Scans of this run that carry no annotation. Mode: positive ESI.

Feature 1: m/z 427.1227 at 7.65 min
244.0501, 100 / 368.0457, 18 / 350.0349, 17 / 86.0989, 12 / 409.1097, 8 / 72.0820, 4 / 104.1094, 4 / 427.1209, 3

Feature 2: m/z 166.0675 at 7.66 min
86.1002, 100 / 120.0843, 81 / 71.0737, 75 / 83.9993, 50 / 58.0651, 23 / 77.0385, 23 / 103.0553, 23 / 112.0057, 23
56.0514, 16 / 83.0027, 16

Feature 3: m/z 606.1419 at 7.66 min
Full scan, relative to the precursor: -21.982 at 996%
606.1345, 100 / 477.0887, 36 / 506.1237, 15 / 333.0347, 9 / 588.1329, 9 / 184.0775, 6 / 377.0704, 6 / 86.0989, 4
206.0585, 4 / 278.0841, 4

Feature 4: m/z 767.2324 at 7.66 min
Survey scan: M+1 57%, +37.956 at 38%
184.0775, 100 / 606.1484, 4

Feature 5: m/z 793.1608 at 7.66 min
367.1618, 100 / 184.0756, 86 / 206.0645, 39 / 389.1430, 39 / 793.1522, 39 / 65.0644, 26 / 86.1002, 26 / 246.8022, 26
360.2550, 26 / 388.1623, 26

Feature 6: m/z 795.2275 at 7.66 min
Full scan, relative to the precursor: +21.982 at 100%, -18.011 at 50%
184.0775, 100 / 368.1589, 20 / 367.1430, 16 / 795.2236, 6 / 86.1002, 4 / 104.1080, 4 / 236.8739, 4 / 333.3246, 4
407.2414, 4 / 425.0960, 4

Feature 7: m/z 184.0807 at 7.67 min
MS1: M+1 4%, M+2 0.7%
125.0050, 100 / 86.1002, 94 / 98.9889, 55 / 71.0761, 31 / 45.0363, 12 / 60.0839, 11 / 104.1124, 6 / 166.0704, 4
80.9770, 3

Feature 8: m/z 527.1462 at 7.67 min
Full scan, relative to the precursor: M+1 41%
86.1002, 100 / 125.0050, 87 / 98.9875, 82 / 71.0750, 31 / 60.0828, 11 / 56.0503, 9 / 206.0606, 8 / 104.1124, 8
166.0685, 4 / 80.9770, 4

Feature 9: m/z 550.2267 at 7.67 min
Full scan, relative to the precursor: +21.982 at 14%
367.1540, 100 / 104.1081, 41 / 184.0777, 36 / 177.0361, 6 / 275.0273, 4 / 421.0955, 4 / 206.0586, 3 / 475.1203, 3

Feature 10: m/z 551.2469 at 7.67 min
367.1513, 100 / 368.1537, 72 / 104.1095, 45 / 184.0738, 40 / 453.1168, 18 / 105.1143, 14 / 527.5969, 9 / 48.0318, 5
177.0379, 5 / 185.0973, 5

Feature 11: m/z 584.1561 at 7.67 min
455.1084, 100 / 509.1258, 90 / 305.0377, 67 / 584.1626, 55 / 380.0757, 46 / 231.0530, 30 / 211.0268, 25 / 277.0564, 22
235.0305, 16 / 355.0910, 15

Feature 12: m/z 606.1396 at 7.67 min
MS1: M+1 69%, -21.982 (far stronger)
606.1315, 100 / 477.0890, 25 / 509.1194, 14 / 584.1558, 12 / 455.0994, 10 / 506.1240, 8 / 333.0273, 7 / 377.0624, 7
380.0812, 7 / 588.1333, 7

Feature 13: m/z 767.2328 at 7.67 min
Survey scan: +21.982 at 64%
184.0796, 100 / 606.1488, 3

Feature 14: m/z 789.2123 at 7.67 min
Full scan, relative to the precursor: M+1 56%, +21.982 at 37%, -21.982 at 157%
789.2155, 100 / 184.0796, 25 / 206.0606, 23 / 146.9878, 6 / 501.1944, 6 / 606.1592, 6 / 767.4205, 6 / 771.1938, 6
772.3885, 6 / 177.1296, 3

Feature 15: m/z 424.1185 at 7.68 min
259.0496, 100 / 192.0387, 80 / 214.0221, 43 / 260.0322, 21 / 349.0865, 19 / 277.0587, 17 / 156.0147, 14 / 241.0343, 14
295.0692, 13 / 174.0290, 10

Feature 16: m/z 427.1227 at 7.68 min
244.0503, 100 / 350.0351, 20 / 368.0459, 17 / 86.0989, 12 / 409.1100, 8 / 427.1212, 4 / 72.0820, 4 / 104.1095, 4

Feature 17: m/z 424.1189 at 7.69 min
259.0473, 100 / 192.0386, 75 / 214.0261, 40 / 260.0344, 18 / 156.0164, 17 / 349.0891, 16 / 277.0610, 12 / 241.0364, 12
295.0715, 11 / 174.0271, 11

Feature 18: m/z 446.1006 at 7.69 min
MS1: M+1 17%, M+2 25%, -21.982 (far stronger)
446.0990, 100 / 317.0558, 97 / 279.0741, 40 / 278.0842, 26 / 192.0406, 21 / 259.0450, 20 / 296.0984, 18 / 401.0768, 15
221.0569, 14 / 251.0663, 12

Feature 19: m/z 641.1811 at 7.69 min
641.1717, 100 / 512.1299, 63 / 566.1448, 50 / 409.0957, 44 / 437.0946, 28 / 362.0660, 18 / 184.0795, 16 / 355.0883, 16
543.1103, 16 / 231.0529, 13

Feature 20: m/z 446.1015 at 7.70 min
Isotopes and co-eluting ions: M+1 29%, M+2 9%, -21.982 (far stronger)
317.0508, 100 / 446.1020, 98 / 278.0842, 27 / 279.0670, 27 / 401.0768, 27 / 221.0632, 22 / 296.0960, 22 / 104.1081, 16
167.0407, 11 / 184.0776, 11

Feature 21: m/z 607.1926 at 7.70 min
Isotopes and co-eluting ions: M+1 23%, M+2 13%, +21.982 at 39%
184.0795, 100

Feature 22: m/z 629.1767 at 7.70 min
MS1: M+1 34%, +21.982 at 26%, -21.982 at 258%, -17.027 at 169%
206.0626, 100 / 184.0814, 49 / 629.1824, 9 / 146.9894, 7

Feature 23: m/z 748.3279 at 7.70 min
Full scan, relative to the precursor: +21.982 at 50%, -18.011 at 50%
206.0606, 100 / 546.2262, 100 / 96.0440, 75 / 184.0814, 75 / 204.0963, 75 / 528.2232, 75 / 731.3137, 75 / 222.1092, 50
366.1556, 50 / 390.1392, 50

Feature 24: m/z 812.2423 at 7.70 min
389.1349, 100 / 812.2445, 39 / 367.1566, 23 / 70.0703, 15 / 528.2200, 15 / 72.0785, 8 / 104.1138, 8 / 120.0890, 8
184.0853, 8 / 185.1049, 8

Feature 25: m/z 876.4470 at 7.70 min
876.4448, 100 / 812.0403, 30 / 812.2365, 29 / 811.8280, 9 / 858.4232, 7 / 859.3993, 7 / 184.0757, 4 / 367.1593, 4
389.1460, 4 / 514.2694, 4

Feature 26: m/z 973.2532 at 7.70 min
666.1498, 100 / 973.2590, 66 / 550.2275, 40 / 876.4531, 34 / 367.1593, 27 / 374.1915, 27 / 649.1356, 27 / 812.0403, 27
184.0757, 21 / 627.3190, 14

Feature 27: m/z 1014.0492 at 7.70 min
1014.0353, 100 / 666.1679, 4 / 936.4819, 4 / 815.4238, 3 / 934.7238, 3 / 973.2195, 3 / 973.3992, 3 / 211.1084, 1
218.1247, 1 / 222.9898, 1

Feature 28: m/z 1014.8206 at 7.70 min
184.0757, 100 / 205.0974, 100 / 367.1647, 100 / 418.1446, 100 / 650.0919, 100 / 777.3646, 100 / 793.8019, 100 / 861.3904, 100
867.4478, 100 / 936.9594, 100

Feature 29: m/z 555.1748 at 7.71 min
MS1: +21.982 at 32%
297.0789, 100 / 231.0510, 34 / 426.1230, 30 / 409.1017, 21 / 538.1602, 16 / 235.0264, 13 / 480.1362, 13 / 537.1598, 13
104.1110, 10 / 130.0485, 10

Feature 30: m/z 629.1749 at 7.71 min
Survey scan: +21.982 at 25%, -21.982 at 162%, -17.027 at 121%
206.0608, 100 / 184.0778, 18 / 146.9862, 8

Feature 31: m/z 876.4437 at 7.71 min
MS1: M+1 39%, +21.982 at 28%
876.4414, 100 / 859.4166, 4 / 858.4363, 2 / 184.0835, 2 / 206.0628, 2 / 367.1624, 1 / 70.0703, 1 / 72.0797, 1
86.0990, 1 / 497.2477, 1

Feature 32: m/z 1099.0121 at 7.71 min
1099.0265, 100 / 876.4580, 74 / 184.0816, 26 / 367.1570, 19 / 1001.2330, 19 / 86.0977, 13 / 176.9633, 13 / 249.8099, 13
426.0940, 13 / 430.2379, 13

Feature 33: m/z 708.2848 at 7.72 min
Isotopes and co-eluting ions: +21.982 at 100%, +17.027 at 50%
204.0925, 100 / 222.1073, 55 / 366.1559, 37 / 384.1556, 29 / 168.0723, 22 / 367.1570, 22 / 126.0585, 15 / 138.0648, 15
163.0669, 15 / 184.0740, 15

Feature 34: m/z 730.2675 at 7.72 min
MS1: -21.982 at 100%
730.2734, 100 / 367.1624, 14 / 104.1096, 6 / 184.0797, 6 / 204.0965, 6 / 633.0985, 6 / 651.5015, 6 / 708.3448, 6
147.0731, 3 / 148.0564, 3

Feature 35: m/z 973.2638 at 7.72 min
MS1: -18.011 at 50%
666.1540, 100 / 973.2686, 83 / 550.2280, 31 / 184.0835, 23 / 730.2848, 23 / 133.9022, 16 / 215.9819, 16 / 367.1489, 16
374.1864, 16 / 523.2773, 16

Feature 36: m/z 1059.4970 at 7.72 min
184.0835, 100 / 367.1597, 100 / 166.8356, 67 / 284.0785, 67 / 322.6736, 67 / 425.4502, 67 / 478.5793, 67 / 550.5577, 67
633.1127, 67 / 666.1758, 67

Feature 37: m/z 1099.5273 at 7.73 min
1099.5343, 100 / 184.0740, 18 / 367.1543, 14 / 270.9871, 9 / 720.8701, 9 / 784.3950, 9 / 902.1060, 9 / 983.1365, 9
1002.2293, 9 / 1059.4886, 9

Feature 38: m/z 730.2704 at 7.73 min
730.2737, 100 / 184.0817, 9 / 367.1545, 5 / 70.0680, 3 / 185.0898, 2 / 233.1386, 2 / 246.8468, 2 / 266.1690, 2
418.0935, 2 / 570.2158, 2

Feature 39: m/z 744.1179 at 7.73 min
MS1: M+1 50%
604.0546, 100 / 622.0616, 100 / 508.0235, 47 / 524.0880, 44 / 136.0658, 31 / 744.1134, 25 / 70.0668, 23 / 428.0517, 23
72.0821, 19 / 184.0798, 15

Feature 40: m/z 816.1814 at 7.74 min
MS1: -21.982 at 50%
367.1545, 100 / 70.0668, 37 / 469.0992, 36 / 816.1837, 29 / 184.0760, 21 / 389.1272, 21 / 104.1111, 13 / 86.0990, 8
159.0966, 8 / 204.0986, 8

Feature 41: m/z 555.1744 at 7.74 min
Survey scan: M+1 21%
297.0887, 100 / 426.1319, 48 / 555.1777, 43 / 231.0490, 38 / 265.0421, 23 / 409.0963, 23 / 480.1426, 23 / 158.1426, 15
177.0381, 15 / 184.0912, 15

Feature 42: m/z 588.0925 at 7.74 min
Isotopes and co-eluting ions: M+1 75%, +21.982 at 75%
184.0798, 100 / 206.0589, 6 / 297.0815, 6 / 387.9498, 6 / 405.1094, 6 / 467.0650, 6 / 489.9946, 6

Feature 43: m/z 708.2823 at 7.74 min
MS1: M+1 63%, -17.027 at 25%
204.0946, 100 / 222.1032, 80 / 384.1558, 27 / 163.0652, 19 / 184.0836, 19 / 366.1588, 19 / 546.2269, 19 / 186.0797, 14
138.0549, 9 / 367.1518, 9

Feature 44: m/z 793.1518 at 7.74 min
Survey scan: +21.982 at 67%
70.0657, 100 / 367.1518, 73 / 72.0821, 39 / 184.0817, 39 / 86.0977, 29 / 554.2839, 29 / 793.1616, 29 / 104.1053, 20
130.0646, 20 / 136.0821, 20

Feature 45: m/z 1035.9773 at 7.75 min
1035.9711, 100 / 184.0779, 18 / 70.0668, 12 / 185.0841, 9 / 72.0833, 6 / 86.0977, 6 / 367.1679, 6 / 572.2445, 6
588.7238, 6 / 628.8450, 6

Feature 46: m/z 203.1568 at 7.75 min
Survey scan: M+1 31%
70.0680, 100 / 71.0620, 28 / 162.9521, 16 / 116.0789, 13 / 86.0977, 12 / 88.0926, 9 / 158.1319, 6 / 46.0693, 4
118.9261, 4 / 104.1125, 3

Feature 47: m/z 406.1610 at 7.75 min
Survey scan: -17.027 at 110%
148.0667, 100 / 130.0549, 69 / 214.0798, 38 / 84.0471, 36 / 277.1104, 27 / 102.0592, 21 / 260.0914, 15 / 184.0816, 12
168.0687, 11 / 242.0764, 10

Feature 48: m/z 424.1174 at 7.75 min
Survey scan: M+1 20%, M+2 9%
259.0475, 100 / 192.0408, 73 / 214.0223, 57 / 295.0718, 24 / 260.0347, 21 / 241.0345, 21 / 349.0790, 18 / 156.0183, 16
277.0590, 14 / 174.0273, 12

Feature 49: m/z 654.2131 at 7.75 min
654.2127, 100 / 525.1597, 37 / 637.1894, 18 / 171.0810, 17 / 562.1464, 14 / 355.0861, 8 / 487.1149, 7 / 381.1042, 6
550.1457, 6 / 619.1730, 5

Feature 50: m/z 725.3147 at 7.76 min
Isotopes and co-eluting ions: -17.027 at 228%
222.1032, 100 / 654.2307, 76 / 204.0945, 57 / 525.1597, 42 / 690.2722, 34 / 184.0835, 25 / 384.1722, 25 / 546.2399, 25
708.2775, 25 / 70.0692, 17

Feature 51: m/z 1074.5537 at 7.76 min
184.0816, 100 / 1074.5461, 88 / 982.5198, 53 / 70.0680, 35 / 280.1695, 35 / 311.8302, 35 / 364.1499, 35 / 367.1516, 35
690.2611, 35 / 834.4849, 35

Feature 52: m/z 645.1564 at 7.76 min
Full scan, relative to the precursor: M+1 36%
516.1041, 100 / 387.0644, 99 / 645.1606, 76 / 627.1437, 38 / 441.0795, 27 / 570.1317, 22 / 179.0521, 13 / 184.0816, 13
243.0000, 9 / 498.1068, 9

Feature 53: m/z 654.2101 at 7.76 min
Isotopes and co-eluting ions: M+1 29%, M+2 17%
654.2199, 100 / 525.1662, 36 / 562.1464, 13 / 171.0846, 11 / 637.2036, 11 / 355.0887, 11 / 636.2036, 10 / 550.1523, 6
381.0988, 5 / 484.1325, 5

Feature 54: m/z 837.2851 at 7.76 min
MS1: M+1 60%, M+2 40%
184.0797, 100 / 654.2055, 66 / 837.2966, 57 / 70.0656, 37 / 335.1880, 14 / 367.1409, 10 / 525.1758, 10 / 562.1698, 10
574.1622, 10 / 637.1682, 10

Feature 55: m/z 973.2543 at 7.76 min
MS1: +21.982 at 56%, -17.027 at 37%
956.2448, 100 / 666.1577, 47 / 184.0816, 11 / 367.1597, 9 / 649.1434, 9 / 827.1852, 9 / 938.2299, 9 / 955.2542, 9
70.0668, 6 / 72.0857, 6

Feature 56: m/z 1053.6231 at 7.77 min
1053.6323, 100 / 1026.1061, 6 / 746.4535, 5 / 1011.6033, 5 / 633.3532, 3 / 1026.3628, 3 / 373.2030, 3 / 1050.6375, 3
747.4675, 2 / 1025.8585, 2

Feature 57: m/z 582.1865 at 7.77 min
582.1877, 100 / 184.0797, 57 / 355.0913, 51 / 399.1656, 41 / 453.1381, 41 / 565.1726, 30 / 131.0473, 20 / 140.8746, 20
199.0802, 20 / 211.0310, 20

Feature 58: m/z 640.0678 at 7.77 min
136.0657, 100 / 428.0544, 81 / 524.0812, 33 / 542.0795, 22 / 184.0835, 17 / 232.0925, 17 / 444.1040, 17 / 508.0137, 17
97.0328, 11 / 206.0628, 11

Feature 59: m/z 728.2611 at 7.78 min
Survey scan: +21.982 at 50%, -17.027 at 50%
728.2505, 100 / 70.0715, 13 / 184.0797, 13 / 295.1152, 13 / 325.1219, 13 / 581.2048, 13 / 710.2423, 13 / 72.0845, 9
86.0977, 9 / 127.0941, 9

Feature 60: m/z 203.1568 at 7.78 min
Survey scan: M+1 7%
70.0668, 100 / 71.0620, 39 / 116.0759, 27 / 88.0912, 19 / 46.0664, 14 / 158.1337, 10 / 72.0833, 5 / 86.1029, 4

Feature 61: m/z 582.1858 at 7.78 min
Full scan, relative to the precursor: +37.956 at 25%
582.1912, 100 / 70.0656, 64 / 355.0860, 39 / 453.1261, 39 / 71.0608, 29 / 158.1354, 29 / 184.0835, 29 / 565.1693, 29
88.0912, 19 / 211.0269, 19

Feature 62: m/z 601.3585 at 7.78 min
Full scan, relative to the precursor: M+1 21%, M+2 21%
407.2505, 100 / 601.3527, 88 / 213.1288, 28 / 310.1845, 23 / 504.3017, 23 / 503.0842, 17 / 104.1124, 10 / 126.0601, 8
485.0729, 8 / 70.0691, 5

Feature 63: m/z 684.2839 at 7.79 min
325.1245, 100 / 163.0633, 59 / 145.0519, 23 / 355.0833, 18 / 429.0959, 17 / 484.1293, 13 / 85.0304, 10 / 289.1080, 10
613.1865, 10 / 127.0418, 8

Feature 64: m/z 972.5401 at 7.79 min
476.2394, 100 / 956.2402, 100 / 163.0651, 60 / 184.0778, 60 / 367.1489, 60 / 952.4760, 60 / 86.0951, 40 / 145.0553, 40
148.0650, 40 / 325.1295, 40

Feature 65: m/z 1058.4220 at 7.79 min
1058.4229, 100 / 975.0406, 2 / 184.0797, 2 / 252.1097, 2 / 348.0871, 2 / 367.1462, 2 / 373.2192, 2 / 589.2930, 2
748.4590, 2 / 970.2106, 2

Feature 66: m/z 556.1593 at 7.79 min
298.0703, 100 / 427.1156, 51 / 122.0297, 25 / 130.0565, 25 / 184.0853, 25 / 231.0488, 25 / 297.0885, 25 / 352.0918, 25
556.1611, 25 / 112.0430, 13

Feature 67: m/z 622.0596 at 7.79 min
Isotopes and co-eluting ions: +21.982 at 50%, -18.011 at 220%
508.0262, 100 / 136.0706, 36 / 184.0758, 24 / 232.0903, 24 / 298.0558, 24 / 410.0402, 24 / 428.0484, 24 / 507.7633, 24
523.9589, 24 / 556.1578, 24

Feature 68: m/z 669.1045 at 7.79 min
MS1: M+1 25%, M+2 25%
669.0951, 100 / 396.0101, 34 / 594.0685, 27 / 320.9616, 20 / 206.0567, 14 / 437.0390, 14 / 651.0960, 14 / 86.0938, 7
91.1229, 7 / 96.8833, 7

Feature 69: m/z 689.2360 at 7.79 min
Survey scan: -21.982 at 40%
689.2347, 100 / 669.1024, 15 / 652.9836, 10 / 671.0231, 10 / 70.0679, 5 / 184.0872, 5 / 198.1315, 5 / 361.0775, 5
382.4248, 5 / 387.8167, 5

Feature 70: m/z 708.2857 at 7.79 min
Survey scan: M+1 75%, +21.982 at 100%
204.0924, 100 / 689.2532, 39 / 126.0569, 19 / 163.0633, 19 / 206.0607, 19 / 222.1114, 19 / 366.1665, 19 / 384.1638, 19
528.2106, 19 / 546.2330, 19

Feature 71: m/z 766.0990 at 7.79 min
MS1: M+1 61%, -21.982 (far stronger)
626.0423, 100 / 529.9918, 59 / 644.0328, 30 / 184.0835, 14 / 490.9778, 14 / 86.0990, 9 / 232.0946, 9 / 296.9626, 9
330.0692, 9 / 394.9341, 9

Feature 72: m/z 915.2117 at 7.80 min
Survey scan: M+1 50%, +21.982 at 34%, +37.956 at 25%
712.1236, 100 / 308.1087, 19 / 915.2043, 6 / 583.0662, 4

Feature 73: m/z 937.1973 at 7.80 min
734.1216, 100 / 712.1236, 31 / 937.1879, 28 / 184.0835, 17 / 308.1013, 17 / 65.9985, 11 / 116.0698, 11 / 242.1156, 11
271.1258, 11 / 367.1488, 11

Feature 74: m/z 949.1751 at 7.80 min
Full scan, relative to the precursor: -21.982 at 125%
184.0796, 100 / 827.0999, 82 / 809.1119, 23 / 937.5709, 23 / 70.0656, 16 / 250.7147, 16 / 283.2665, 16 / 349.2127, 16
368.1512, 16 / 459.7525, 16

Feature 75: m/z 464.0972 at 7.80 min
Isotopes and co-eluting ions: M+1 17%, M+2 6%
252.0829, 100

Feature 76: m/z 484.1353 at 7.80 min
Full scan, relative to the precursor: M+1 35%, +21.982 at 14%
252.0806, 100 / 355.0912, 92 / 235.0284, 42 / 177.0399, 38 / 231.0466, 28 / 130.0533, 18 / 409.0959, 18 / 199.0842, 13
131.0456, 9 / 179.0539, 9

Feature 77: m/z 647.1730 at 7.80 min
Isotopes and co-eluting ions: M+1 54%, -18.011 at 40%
184.0777, 100 / 355.0806, 7 / 389.0575, 7 / 518.1044, 7 / 86.0977, 4

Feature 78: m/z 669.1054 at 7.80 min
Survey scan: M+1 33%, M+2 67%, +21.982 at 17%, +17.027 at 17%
669.1060, 100 / 396.0045, 29 / 540.0526, 23 / 184.0815, 15 / 320.9541, 15 / 364.0210, 15 / 594.0720, 15 / 206.0627, 12
70.0656, 9 / 437.0361, 9

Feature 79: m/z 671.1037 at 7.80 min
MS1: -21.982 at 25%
671.0996, 100 / 596.0569, 22 / 669.1241, 22 / 398.0038, 16 / 669.3677, 16 / 231.0488, 11 / 322.9689, 11 / 360.0287, 11
364.0424, 11 / 366.0079, 11

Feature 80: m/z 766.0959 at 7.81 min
604.0471, 100 / 508.0262, 52 / 626.0317, 37 / 530.0080, 25 / 644.0400, 22 / 622.0435, 20 / 136.0640, 12 / 232.0988, 12
432.0294, 12 / 490.9684, 12

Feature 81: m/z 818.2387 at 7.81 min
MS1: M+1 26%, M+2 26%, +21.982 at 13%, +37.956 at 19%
818.2480, 100 / 206.0627, 48 / 184.0815, 10 / 635.1793, 10 / 86.0990, 6 / 626.0247, 6 / 800.2178, 6 / 70.0691, 4
146.9878, 4 / 689.1794, 4

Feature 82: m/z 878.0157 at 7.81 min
818.2520, 100 / 717.9258, 56 / 718.4193, 43 / 746.4531, 43 / 72.0833, 34 / 373.2029, 34 / 767.4753, 34 / 633.3777, 26
767.9660, 26 / 795.9617, 26

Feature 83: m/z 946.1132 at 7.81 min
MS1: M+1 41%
542.0892, 100 / 946.1149, 97 / 933.5474, 45 / 348.0791, 36 / 717.9258, 36 / 524.0747, 27 / 933.8137, 27 / 70.0679, 18
428.0572, 18 / 578.8388, 18

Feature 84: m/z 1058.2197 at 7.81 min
1058.2261, 100 / 946.1236, 8 / 1054.6357, 8 / 184.0815, 6 / 348.0844, 6 / 836.7391, 6 / 842.2811, 6 / 875.3597, 6
1042.6167, 6 / 1054.8182, 6

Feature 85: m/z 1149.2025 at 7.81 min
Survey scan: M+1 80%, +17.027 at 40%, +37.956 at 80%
946.1020, 100 / 1058.4409, 26 / 1058.2214, 26 / 1058.6467, 21 / 542.0925, 16 / 1054.4211, 16 / 613.1863, 10 / 729.4227, 10
1058.0294, 10 / 1058.8296, 10

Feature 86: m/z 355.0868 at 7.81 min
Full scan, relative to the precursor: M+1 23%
177.0381, 100 / 86.8872, 50 / 85.0460, 25 / 107.9939, 25 / 131.0489, 25 / 155.0928, 25 / 160.0001, 25 / 190.2242, 25
209.0107, 25 / 235.0286, 25

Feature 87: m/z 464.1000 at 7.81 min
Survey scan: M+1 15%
252.0830, 100

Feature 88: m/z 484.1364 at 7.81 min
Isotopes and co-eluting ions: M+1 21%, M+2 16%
252.0830, 100 / 355.0914, 83 / 177.0381, 75 / 231.0511, 66 / 235.0264, 35 / 209.0107, 25 / 409.0990, 18 / 211.0290, 17
130.0534, 16 / 179.0559, 13

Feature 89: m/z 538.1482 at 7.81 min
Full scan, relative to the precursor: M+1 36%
231.0489, 100 / 538.1473, 61 / 409.1047, 49 / 177.0344, 24 / 209.0066, 18 / 283.0586, 18 / 355.0861, 18 / 155.0876, 12
199.0902, 12 / 232.0926, 12

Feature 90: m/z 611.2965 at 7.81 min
184.0797, 100 / 177.0400, 23 / 356.0878, 23 / 421.0988, 23 / 538.1408, 23 / 355.0834, 15 / 416.0441, 15 / 550.1490, 15
92.9323, 8 / 111.9390, 8

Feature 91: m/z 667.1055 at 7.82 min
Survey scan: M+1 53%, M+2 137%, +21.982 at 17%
667.1048, 100 / 538.0560, 19 / 649.1005, 16 / 592.0701, 13 / 435.0291, 13 / 288.0743, 10 / 360.0103, 10 / 394.0049, 10
184.0778, 6 / 231.0532, 6

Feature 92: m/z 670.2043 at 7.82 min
541.1606, 100 / 667.1048, 46 / 396.9982, 37 / 427.1158, 28 / 438.0388, 28 / 595.1758, 28 / 652.2085, 28 / 83.0823, 18
232.0583, 18 / 289.0746, 18

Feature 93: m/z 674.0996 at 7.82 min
369.0121, 100 / 323.0171, 97 / 670.1174, 32 / 277.0216, 22 / 324.0282, 22 / 595.0695, 22 / 70.0680, 11 / 94.9358, 11
222.9543, 11 / 245.0615, 11

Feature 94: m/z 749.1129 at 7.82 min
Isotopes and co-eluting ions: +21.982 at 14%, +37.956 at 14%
651.1287, 100 / 369.0256, 7 / 674.0923, 7 / 522.0854, 4 / 633.1163, 4

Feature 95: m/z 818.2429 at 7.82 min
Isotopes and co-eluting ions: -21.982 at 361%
818.2485, 100 / 206.0629, 43 / 184.0816, 13 / 651.1358, 13 / 635.1689, 8 / 146.9811, 5 / 689.1945, 5 / 800.2183, 5
70.0656, 3 / 159.1019, 3

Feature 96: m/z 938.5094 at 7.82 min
938.5098, 100 / 818.2444, 15 / 206.0609, 8 / 316.1609, 8 / 613.1762, 8 / 735.1010, 8 / 780.9274, 8 / 65.0339, 4
104.1110, 4 / 105.8462, 4

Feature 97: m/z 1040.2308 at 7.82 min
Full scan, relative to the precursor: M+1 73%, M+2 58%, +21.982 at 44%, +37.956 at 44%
613.1797, 100 / 938.4926, 19 / 636.1682, 10 / 184.0778, 7 / 204.0926, 7 / 484.1356, 7 / 635.1725, 7 / 939.0093, 7
70.0633, 3 / 74.0268, 3

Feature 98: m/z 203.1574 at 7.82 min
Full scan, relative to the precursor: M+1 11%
70.0668, 100 / 71.0632, 32 / 46.0674, 18 / 88.0899, 16 / 158.1355, 12 / 116.0774, 11 / 72.0833, 6

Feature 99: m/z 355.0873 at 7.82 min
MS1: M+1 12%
70.0656, 100 / 177.0418, 58 / 116.0744, 46 / 71.0632, 35 / 158.1319, 35 / 130.0566, 23 / 131.0473, 23 / 179.0577, 23
47.9112, 12 / 56.0294, 12

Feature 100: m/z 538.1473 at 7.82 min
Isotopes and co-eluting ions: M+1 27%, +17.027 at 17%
231.0532, 100 / 409.1132, 61 / 199.0823, 34 / 265.0398, 23 / 281.0571, 23 / 283.0657, 17 / 288.0719, 17 / 155.0841, 11
290.0934, 11 / 299.0929, 11

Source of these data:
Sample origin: Homo sapiens
Mass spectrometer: ABI Sciex 6600 TripleTOF
Material: breast cancer cells
Strain: MCF-7
Genotype: YEATS5 knockdown
Sample: sample source: MCF-7 cell; chromatography: Reversed phase; ACQUITY UPLC BEH Amide (100 x 2.1mm,1.7um)
Project: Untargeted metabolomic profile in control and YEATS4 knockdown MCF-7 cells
